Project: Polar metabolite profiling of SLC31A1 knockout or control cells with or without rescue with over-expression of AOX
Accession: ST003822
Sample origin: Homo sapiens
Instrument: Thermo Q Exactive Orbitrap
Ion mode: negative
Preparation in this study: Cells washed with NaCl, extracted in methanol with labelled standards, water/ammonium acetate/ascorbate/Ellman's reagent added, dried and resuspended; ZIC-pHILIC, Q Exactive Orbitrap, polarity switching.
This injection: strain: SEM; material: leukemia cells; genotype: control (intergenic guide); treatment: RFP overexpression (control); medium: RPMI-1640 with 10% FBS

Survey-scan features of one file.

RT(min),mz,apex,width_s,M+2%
11.70,423.023,2.8e5,3,-
11.70,265.020,2.7e5,6,-
11.70,308.979,2.4e5,18,-
11.70,393.049,2.2e5,3,-
11.70,177.029,2.1e5,43,-
11.70,273.006,1.8e5,3,-
11.70,155.018,1.3e5,15,-
11.70,320.063,1.3e5,10,-
11.70,118.942,1.2e5,12,-
11.70,135.057,1.2e5,17,-
11.70,378.037,1.1e5,3,-
11.70,353.054,1.1e5,4,-
11.70,459.079,1.1e5,13,-
11.70,503.055,9.2e4,3,-
11.70,304.982,9.2e4,10,-
11.70,308.073,8.2e4,14,-
11.70,291.017,8.1e4,5,-
11.70,261.073,7.2e4,12,-
11.70,208.019,7.1e4,6,-
11.70,383.066,7.1e4,5,-
11.73,75.009,7.1e5,221,-
11.73,217.036,5.5e5,17,-
11.73,139.004,9.8e4,12,-
11.73,174.041,8.8e4,18,-
11.73,169.008,8.3e4,6,-
11.73,216.910,8.2e4,8,-
11.73,123.056,7.2e4,20,-
11.75,513.091,5.9e5,17,-
11.75,512.095,1.7e5,15,-
11.75,511.075,1.6e5,12,-
11.76,124.017,4.2e5,15,-
11.76,449.076,3.1e5,19,-
11.76,365.037,2.8e5,17,-
11.76,231.015,2.4e5,25,-
11.76,350.042,2.3e5,9,-
11.76,123.009,2.2e5,38,-
11.76,78.959,1.3e5,12,-
11.76,553.106,9.4e4,15,-
11.76,444.022,9.0e4,14,-
11.76,98.956,7.0e4,11,-
11.78,482.962,4.7e5,16,-
11.78,213.982,1.4e6,21,-
11.78,125.025,3.7e5,15,-
11.78,71.014,2.3e5,23,-
11.78,248.974,2.1e5,27,-
11.78,233.031,2.0e5,24,-
11.78,504.931,1.8e5,15,-
11.78,362.052,1.2e5,15,-
11.78,379.070,1.1e5,12,-
11.78,448.079,1.0e5,20,-
11.78,463.987,9.6e4,17,-
11.78,143.035,9.5e4,25,-
11.78,289.057,9.2e4,4,-
11.78,170.010,8.3e4,9,-
11.78,180.990,7.1e4,6,-
11.80,351.038,9.1e5,12,-
11.80,439.054,4.7e5,12,-
11.80,438.058,1.2e5,10,-
11.81,153.991,4.6e5,6,-
11.81,197.910,3.1e5,6,-
11.81,318.047,2.9e5,26,-
11.81,347.026,2.1e5,11,-
11.81,261.025,2.0e5,15,-
11.81,201.982,1.7e5,218,-
11.81,237.025,1.7e5,14,-
11.81,115.040,1.5e5,67,-
11.81,229.036,1.2e5,8,-
11.81,211.002,1.2e5,12,-
11.83,244.046,4.8e5,11,-
11.83,154.994,2.7e5,18,-
11.83,123.994,2.3e5,5,-
11.83,351.058,2.1e5,15,-
11.83,100.988,1.5e5,8,-
11.83,365.073,1.4e5,72,-
11.83,347.063,1.3e5,22,-
11.83,290.968,1.3e5,9,-
11.83,463.074,1.1e5,23,-
11.83,84.009,9.0e4,8,-
11.83,467.068,9.0e4,18,-
11.83,430.006,7.9e4,5,-
11.83,239.060,7.7e4,5,-
11.86,135.986,9.9e5,8,-
11.86,192.024,7.9e5,17,-
11.86,198.060,5.8e5,14,-
11.86,219.969,2.9e5,20,-
11.86,251.962,1.9e5,3,-
11.86,294.994,1.6e5,12,-
11.86,215.020,1.4e5,6,-
11.86,390.037,1.3e5,6,-
11.86,124.987,1.2e5,14,-
11.86,458.903,1.1e5,20,-
11.86,460.901,8.1e4,24,-
11.86,245.050,7.7e4,6,-
11.86,397.064,7.4e4,5,-
11.88,136.994,1.6e6,15,-
11.88,199.991,1.5e6,17,-
11.88,197.994,1.5e6,18,-
11.88,197.977,1.4e6,11,-
11.88,151.994,9.7e5,18,-
11.88,110.991,9.0e5,17,-
11.88,153.990,8.3e5,9,-
11.88,108.992,7.5e5,17,-
11.88,125.007,7.1e5,18,-
11.88,124.994,5.8e5,15,-
11.88,212.990,3.1e5,12,-
11.88,168.984,2.8e5,17,-
11.88,98.490,2.7e5,12,-
11.88,96.004,2.1e5,17,-
11.88,390.982,1.6e5,20,-
11.88,193.024,1.4e5,17,-
11.88,153.985,1.4e5,8,-
11.88,126.986,1.4e5,18,-
11.88,379.053,1.3e5,5,-
11.88,129.092,1.1e5,18,-
11.88,309.965,1.1e5,15,-
11.88,300.036,1.0e5,20,-
11.88,517.085,9.1e4,8,-
11.88,340.061,9.0e4,5,-
11.88,281.051,8.4e4,5,-
11.88,413.094,8.0e4,17,-
11.90,503.982,1.1e5,21,-
11.91,108.000,7.7e5,17,-
11.91,125.995,7.5e5,15,-
11.91,154.997,7.4e5,17,-
11.91,219.176,3.0e5,514,-
11.91,71.014,2.0e5,8,-
11.91,167.989,1.9e5,14,-
11.91,229.959,1.7e5,7,-
11.91,471.100,1.5e5,17,-
11.91,72.993,1.2e5,9,-
11.91,236.998,1.1e5,5,-
11.91,521.116,1.1e5,5,-
11.91,419.085,9.8e4,21,-
11.91,87.045,9.6e4,8,-
11.91,226.036,8.9e4,5,-
11.91,483.080,8.8e4,21,-
11.91,344.979,8.5e4,14,-
11.91,135.945,8.3e4,6,-
11.91,494.085,8.1e4,5,-
11.91,336.064,7.4e4,29,-
11.91,539.070,7.3e4,3,-
11.91,256.046,7.3e4,5,-
11.93,197.996,1.5e6,17,-
11.93,138.986,9.9e5,6,-
11.93,200.986,8.0e5,17,-
11.93,421.063,4.3e5,18,-
11.93,364.992,4.3e5,3,-
11.93,107.991,3.9e5,15,-
11.93,350.975,3.6e5,4,-
11.93,172.958,2.7e5,5,-
11.93,136.033,2.6e5,8,-
11.93,139.994,2.5e5,18,-
11.93,161.036,1.8e5,32,-
11.93,119.035,1.7e5,77,-
11.93,110.000,1.7e5,14,-
11.93,199.171,1.6e5,355,-
11.93,114.020,1.6e5,210,-
11.93,109.007,1.4e5,17,-
11.93,155.003,1.4e5,8,-
11.93,156.004,1.3e5,12,-
11.93,276.988,1.2e5,5,-
11.93,150.002,1.2e5,26,-
11.93,260.993,1.0e5,5,-
11.93,135.057,1.0e5,156,-
11.93,185.987,8.5e4,6,-
11.93,418.963,8.3e4,14,-
11.93,101.061,8.3e4,14,-
11.93,483.965,7.1e4,17,-
11.96,154.004,7.2e5,14,-
11.96,137.036,1.8e5,377,-
11.96,164.018,1.4e5,20,-
11.96,583.117,1.4e5,20,-
11.96,599.112,1.2e5,38,-
11.96,200.994,1.2e5,6,-
11.96,227.021,1.1e5,5,-
11.96,129.056,1.1e5,190,-
11.96,422.067,9.8e4,17,-
11.96,197.957,9.7e4,8,-
11.96,497.079,8.2e4,95,-
11.96,489.089,8.1e4,5,-
11.96,275.014,8.1e4,5,-
11.96,581.102,8.0e4,17,-
11.96,408.087,7.5e4,23,-
11.98,197.978,1.1e6,12,-
11.98,197.914,5.7e5,17,-
11.98,153.947,3.2e5,17,-
11.98,112.988,3.1e5,5,-
11.98,454.093,1.7e5,26,-
11.98,449.094,1.4e5,30,-
11.98,124.998,1.3e5,17,-
11.98,138.002,1.1e5,6,-
11.98,168.013,7.8e4,12,-
11.98,221.030,7.4e4,5,-
12.00,338.990,4.0e5,18,-
12.01,333.047,1.5e6,29,-
12.01,128.035,1.0e6,17,-
12.01,453.089,8.0e5,56,-
12.01,247.010,5.9e5,9,-
12.01,226.018,5.2e5,49,-
12.01,359.026,4.9e5,16,-
